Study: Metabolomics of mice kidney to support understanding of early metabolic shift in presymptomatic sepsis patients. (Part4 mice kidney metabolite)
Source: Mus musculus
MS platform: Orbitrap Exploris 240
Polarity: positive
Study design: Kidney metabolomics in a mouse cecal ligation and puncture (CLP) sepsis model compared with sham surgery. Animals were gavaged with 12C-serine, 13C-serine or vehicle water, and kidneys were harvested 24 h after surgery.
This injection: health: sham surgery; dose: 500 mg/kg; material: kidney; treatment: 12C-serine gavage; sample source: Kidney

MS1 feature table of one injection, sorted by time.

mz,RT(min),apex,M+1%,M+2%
437.251,5.03,2.1e5,-,-
387.272,5.04,1.3e6,21,-
632.842,5.04,9.2e5,65,-
257.113,5.04,8.3e5,11,-
422.230,5.04,5.3e5,58,-
97.076,5.04,3.2e5,-,-
359.265,5.04,3.1e5,-,-
326.182,5.04,2.8e5,-,-
547.176,5.04,1.7e5,-,-
307.044,5.05,1.5e6,12,9
515.192,5.05,1.2e6,23,-
575.125,5.05,1.2e6,22,-
123.055,5.05,1.1e6,-,-
471.220,5.05,1.0e6,23,-
153.066,5.05,1.0e6,-,-
359.240,5.05,6.3e5,15,-
292.074,5.05,4.5e5,12,-
599.091,5.05,3.5e5,27,-
187.108,5.05,2.5e5,-,-
459.292,5.05,2.0e5,-,-
313.125,5.05,2.0e5,-,-
276.144,5.05,1.7e5,-,-
138.043,5.06,6.3e5,-,-
369.013,5.06,4.2e5,-,-
129.055,5.06,3.3e5,-,-
317.182,5.06,3.1e5,15,-
97.028,5.06,2.2e5,-,-
460.288,5.06,2.2e5,-,-
417.246,5.07,1.7e6,20,-
217.118,5.07,9.7e5,-,-
442.769,5.07,9.1e5,44,-
388.256,5.07,4.4e5,-,-
416.005,5.07,3.5e5,-,-
384.068,5.07,2.2e5,-,-
375.235,5.07,2.1e5,-,-
307.122,5.08,1.7e6,14,-
201.123,5.08,8.1e5,-,-
316.187,5.08,4.1e5,-,-
542.623,5.08,3.6e5,85,-
290.135,5.08,2.9e5,-,-
345.225,5.08,2.7e5,-,-
288.144,5.08,1.8e5,-,-
388.154,5.09,1.7e6,17,-
223.118,5.09,1.0e6,-,-
274.176,5.09,4.1e5,-,-
342.166,5.09,3.3e5,-,-
269.113,5.10,4.1e5,-,-
374.240,5.10,3.7e5,-,-
222.080,5.10,2.8e5,-,-
411.236,5.10,2.3e5,-,-
284.099,5.11,1.5e6,10,-
152.057,5.11,1.2e6,-,-
306.081,5.11,5.0e5,-,-
331.234,5.11,4.0e5,-,-
443.184,5.11,3.0e5,-,-
199.180,5.11,2.9e5,-,-
488.235,5.11,2.9e5,-,-
246.206,5.11,2.5e5,-,-
403.086,5.11,2.1e5,-,-
189.123,5.13,1.5e6,9,-
284.124,5.13,7.6e5,10,-
302.135,5.13,6.9e5,-,-
342.127,5.13,5.1e5,-,-
331.198,5.13,4.9e5,-,-
267.098,5.13,3.7e5,-,-
320.145,5.13,3.6e5,-,-
332.182,5.13,3.0e5,-,-
290.171,5.13,2.9e5,-,-
347.181,5.13,2.4e5,-,-
117.959,5.14,7.9e5,3,-
430.230,5.14,5.7e5,20,-
529.310,5.14,3.9e5,-,-
225.121,5.14,3.8e5,-,-
478.244,5.14,2.5e5,-,-
89.060,5.15,1.3e6,-,-
409.220,5.15,9.4e5,-,-
280.129,5.15,7.7e5,-,-
353.553,5.15,4.6e5,53,-
529.825,5.15,4.3e5,46,-
173.078,5.15,4.2e5,-,-
246.145,5.15,2.8e5,-,-
187.144,5.15,2.8e5,-,-
133.086,5.15,2.7e5,-,-
168.123,5.15,2.6e5,-,-
239.103,5.15,2.2e5,-,-
588.310,5.15,2.1e5,-,-
286.176,5.15,1.8e5,-,-
346.091,5.16,1.3e6,-,-
241.118,5.16,5.2e5,-,-
240.134,5.16,3.6e5,-,-
258.145,5.16,3.5e5,-,-
265.182,5.16,3.4e5,-,-
296.124,5.16,3.2e5,16,-
245.113,5.16,2.7e5,-,-
217.118,5.16,2.4e5,-,-
317.218,5.16,2.3e5,-,-
368.147,5.16,2.2e5,-,-
495.249,5.16,1.8e5,46,-
354.213,5.17,3.4e5,-,-
216.087,5.17,2.5e5,-,-
